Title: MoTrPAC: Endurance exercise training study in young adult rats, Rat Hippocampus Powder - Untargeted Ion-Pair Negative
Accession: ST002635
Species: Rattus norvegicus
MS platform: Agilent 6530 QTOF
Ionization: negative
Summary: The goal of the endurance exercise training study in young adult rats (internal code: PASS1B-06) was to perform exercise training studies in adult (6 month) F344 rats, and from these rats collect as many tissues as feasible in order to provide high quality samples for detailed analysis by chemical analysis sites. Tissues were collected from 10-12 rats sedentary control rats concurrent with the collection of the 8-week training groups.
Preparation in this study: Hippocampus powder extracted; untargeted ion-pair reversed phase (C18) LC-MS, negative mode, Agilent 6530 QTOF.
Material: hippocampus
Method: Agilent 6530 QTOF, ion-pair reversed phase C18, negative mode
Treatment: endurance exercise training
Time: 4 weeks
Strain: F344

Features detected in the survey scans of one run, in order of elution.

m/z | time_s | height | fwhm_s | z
435.137 | 616 | 3.6e3 | 5 | 1
762.084 | 616 | 2.4e3 | 5 | 1
302.044 | 616 | 2.3e3 | 6 | -
784.066 | 616 | 2.2e3 | 5 | 1
457.119 | 616 | 1.5e3 | 5 | -
299.068 | 616 | 1.4e3 | 7 | -
806.048 | 616 | 1.2e3 | 5 | -
515.235 | 616 | 1.1e3 | 7 | -
1043.585 | 617 | 4.5e3 | 13 | 1
146.966 | 617 | 3.8e3 | 10 | -
717.319 | 617 | 1.6e3 | 14 | 1
466.050 | 617 | 1.5e3 | 6 | -
1161.522 | 617 | 1.5e3 | 10 | 1
871.099 | 617 | 1.1e3 | 8 | -
1175.536 | 618 | 2.1e3 | 9 | -
909.379 | 618 | 2.0e3 | 7 | 1
997.542 | 618 | 1.4e3 | 7 | 1
889.145 | 618 | 1.3e3 | 3 | -
551.027 | 618 | 1.1e3 | 5 | -
1185.599 | 619 | 1.8e3 | 13 | 1
1032.543 | 619 | 1.6e3 | 7 | 1
1076.570 | 619 | 1.6e3 | 7 | 1
130.945 | 619 | 1.3e3 | 8 | -
881.460 | 619 | 1.3e3 | 10 | 1
1123.587 | 620 | 3.5e3 | 7 | 1
1167.615 | 620 | 1.9e3 | 8 | 1
809.471 | 620 | 1.2e3 | 4 | -
761.345 | 621 | 2.0e3 | 10 | -
1133.625 | 621 | 1.9e3 | 10 | 1
925.483 | 621 | 1.9e3 | 9 | 1
59.015 | 621 | 1.5e3 | 25 | -
443.251 | 621 | 1.4e3 | 4 | -
410.043 | 622 | 3.3e3 | 7 | 1
748.159 | 622 | 2.6e3 | 4 | -
753.322 | 622 | 1.8e3 | 6 | 1
572.219 | 622 | 1.6e3 | 7 | -
717.085 | 622 | 1.4e3 | 6 | -
347.048 | 623 | 4.5e3 | 6 | -
1021.175 | 623 | 4.2e3 | 7 | -
752.096 | 623 | 2.9e3 | 7 | 1
963.195 | 623 | 2.0e3 | 5 | -
643.079 | 623 | 1.6e3 | 7 | -
637.123 | 623 | 1.3e3 | 5 | -
1100.149 | 623 | 1.2e3 | 6 | -
550.107 | 623 | 1.1e3 | 6 | -
593.159 | 624 | 4.4e3 | 4 | 1
403.009 | 624 | 4.0e3 | 8 | 1
388.061 | 624 | 3.8e3 | 6 | 1
695.102 | 624 | 3.5e3 | 7 | 1
749.114 | 624 | 3.2e3 | 5 | -
730.113 | 624 | 3.1e3 | 6 | 1
289.068 | 624 | 3.0e3 | 5 | -
832.061 | 624 | 2.9e3 | 7 | 1
941.213 | 624 | 2.5e3 | 6 | 1
665.064 | 624 | 2.2e3 | 8 | -
991.137 | 624 | 2.2e3 | 5 | 1
1075.186 | 624 | 2.0e3 | 5 | -
401.058 | 624 | 1.5e3 | 4 | -
933.246 | 624 | 1.4e3 | 5 | 1
998.198 | 624 | 1.2e3 | 6 | -
1196.110 | 624 | 1.1e3 | 6 | -
650.147 | 625 | 3.8e3 | 7 | -
993.178 | 625 | 3.7e3 | 6 | 1
1078.167 | 625 | 2.6e3 | 6 | 1
949.212 | 625 | 2.6e3 | 5 | 1
727.132 | 625 | 2.4e3 | 5 | -
848.055 | 625 | 2.3e3 | 7 | 1
667.106 | 625 | 2.3e3 | 7 | -
1056.186 | 625 | 2.2e3 | 6 | 1
68.245 | 625 | 2.2e3 | 7 | -
146.046 | 625 | 2.1e3 | 6 | -
68.079 | 625 | 1.9e3 | 6 | -
1015.161 | 625 | 1.9e3 | 5 | -
1188.442 | 625 | 1.8e3 | 6 | 1
68.328 | 625 | 1.8e3 | 8 | -
806.372 | 625 | 1.6e3 | 10 | 1
128.035 | 625 | 1.6e3 | 6 | -
1158.136 | 625 | 1.5e3 | 5 | 1
1166.460 | 625 | 1.3e3 | 4 | 1
1174.128 | 625 | 1.3e3 | 4 | 1
689.086 | 625 | 1.3e3 | 8 | -
976.221 | 625 | 1.2e3 | 5 | -
1043.156 | 625 | 1.2e3 | 7 | -
423.036 | 625 | 1.1e3 | 5 | -
916.498 | 626 | 5.3e3 | 6 | 1
68.162 | 626 | 3.3e3 | 7 | -
805.371 | 626 | 1.6e3 | 13 | -
798.344 | 626 | 1.4e3 | 5 | -
475.100 | 626 | 1.4e3 | 5 | -
68.413 | 626 | 1.3e3 | 7 | -
1114.213 | 628 | 3.3e3 | 5 | -
1136.194 | 628 | 2.1e3 | 6 | -
1000.519 | 629 | 5.0e3 | 8 | 1
810.122 | 629 | 4.1e3 | 5 | 1
1131.637 | 629 | 3.8e3 | 20 | 1
687.107 | 630 | 3.8e3 | 6 | 1
796.853 | 631 | 2.9e3 | 6 | 2
695.283 | 631 | 2.5e3 | 7 | 1
832.102 | 631 | 1.8e3 | 4 | -
774.837 | 631 | 1.8e3 | 5 | -
693.190 | 631 | 1.7e3 | 6 | -
653.237 | 631 | 1.1e3 | 6 | -
818.866 | 632 | 4.9e3 | 7 | 2
840.880 | 632 | 3.9e3 | 7 | 2
852.173 | 632 | 3.5e3 | 5 | 1
969.103 | 632 | 3.3e3 | 6 | 1
991.079 | 632 | 1.7e3 | 4 | -
969.509 | 632 | 1.4e3 | 18 | -
830.190 | 632 | 1.4e3 | 5 | 1
849.397 | 632 | 1.4e3 | 12 | -
430.112 | 633 | 4.9e3 | 7 | 1
713.258 | 633 | 4.9e3 | 6 | 1
445.060 | 633 | 4.6e3 | 6 | 1
957.549 | 633 | 4.2e3 | 7 | 1
1013.536 | 633 | 1.6e3 | 12 | 1
862.892 | 633 | 1.6e3 | 8 | 2
694.290 | 633 | 1.6e3 | 7 | -
569.027 | 633 | 1.5e3 | 6 | -
506.027 | 633 | 1.4e3 | 4 | -
1035.488 | 633 | 1.4e3 | 9 | 1
874.152 | 633 | 1.2e3 | 4 | -
798.239 | 633 | 1.2e3 | 6 | 1
1081.379 | 633 | 1.1e3 | 5 | 1
1175.662 | 634 | 5.9e3 | 12 | 1
427.138 | 634 | 4.9e3 | 7 | 1
960.524 | 634 | 3.4e3 | 7 | 1
509.141 | 634 | 3.2e3 | 7 | -
795.261 | 634 | 2.8e3 | 5 | 1
1035.493 | 634 | 1.6e3 | 10 | 1
1041.569 | 635 | 5.9e3 | 7 | 1
1044.545 | 635 | 4.0e3 | 8 | 1
610.113 | 635 | 1.3e3 | 8 | -
591.144 | 636 | 1.1e3 | 7 | -
146.966 | 637 | 2.8e3 | 12 | -
622.992 | 637 | 2.1e3 | 5 | -
1079.518 | 637 | 1.6e3 | 9 | 1
601.009 | 638 | 4.8e3 | 7 | 1
1057.562 | 638 | 1.8e3 | 11 | 1
899.359 | 638 | 1.3e3 | 4 | -
708.122 | 640 | 3.1e3 | 6 | 1
1001.574 | 640 | 2.3e3 | 7 | 1
1004.550 | 640 | 1.8e3 | 8 | 1
1123.544 | 640 | 1.7e3 | 14 | 1
533.175 | 640 | 1.5e3 | 6 | 1
1085.595 | 641 | 2.9e3 | 7 | 1
1088.572 | 641 | 2.3e3 | 7 | 1
686.039 | 641 | 1.3e3 | 7 | -
543.965 | 641 | 1.1e3 | 9 | -
1101.589 | 642 | 2.1e3 | 9 | 1
1013.193 | 642 | 1.7e3 | 7 | 1
806.131 | 643 | 5.8e3 | 7 | 1
828.112 | 643 | 1.6e3 | 6 | 1
891.109 | 643 | 1.4e3 | 4 | -
463.114 | 643 | 1.3e3 | 9 | -
991.211 | 644 | 4.6e3 | 7 | 1
771.070 | 644 | 1.4e3 | 8 | -
1175.588 | 644 | 1.1e3 | 13 | -
482.962 | 645 | 2.3e3 | 8 | -
1045.597 | 645 | 1.6e3 | 6 | -
1167.569 | 645 | 1.5e3 | 13 | 1
1129.615 | 646 | 1.6e3 | 7 | 1
1132.594 | 646 | 1.4e3 | 7 | 1
621.038 | 647 | 2.6e3 | 10 | -
1145.616 | 647 | 1.9e3 | 11 | 1
1096.579 | 647 | 1.3e3 | 9 | -
638.032 | 648 | 4.1e3 | 6 | 1
707.078 | 648 | 3.2e3 | 5 | -
342.045 | 648 | 2.4e3 | 7 | -
813.904 | 648 | 2.1e3 | 5 | 2
432.125 | 648 | 1.7e3 | 8 | -
835.916 | 648 | 1.6e3 | 6 | 2
302.052 | 648 | 1.5e3 | 10 | -
685.096 | 649 | 5.8e3 | 5 | 1
1028.147 | 649 | 1.9e3 | 4 | -
1006.164 | 649 | 1.8e3 | 4 | -
1189.639 | 649 | 1.2e3 | 14 | -
857.931 | 649 | 1.2e3 | 7 | 2
893.004 | 650 | 1.7e3 | 8 | -
1192.089 | 650 | 1.3e3 | 6 | 1
774.096 | 650 | 1.2e3 | 7 | -
871.023 | 651 | 3.5e3 | 7 | 1
755.075 | 651 | 2.7e3 | 6 | 1
561.908 | 651 | 1.5e3 | 10 | -
827.056 | 651 | 1.4e3 | 6 | -
1087.135 | 651 | 1.3e3 | 5 | -
776.110 | 652 | 1.7e3 | 8 | 1
634.931 | 652 | 1.1e3 | 4 | -
1065.895 | 653 | 2.0e3 | 7 | 1
603.956 | 653 | 1.9e3 | 7 | -
739.204 | 653 | 1.4e3 | 9 | -
766.065 | 654 | 4.1e3 | 7 | 1
612.948 | 654 | 2.7e3 | 11 | 1
1078.928 | 654 | 2.1e3 | 6 | 1
1050.938 | 654 | 1.6e3 | 8 | 1
1068.904 | 654 | 1.2e3 | 6 | -
1056.945 | 655 | 4.6e3 | 6 | -
558.901 | 655 | 1.7e3 | 11 | -
634.927 | 655 | 1.6e3 | 6 | -
621.923 | 655 | 1.2e3 | 9 | -
549.951 | 656 | 2.7e3 | 9 | -
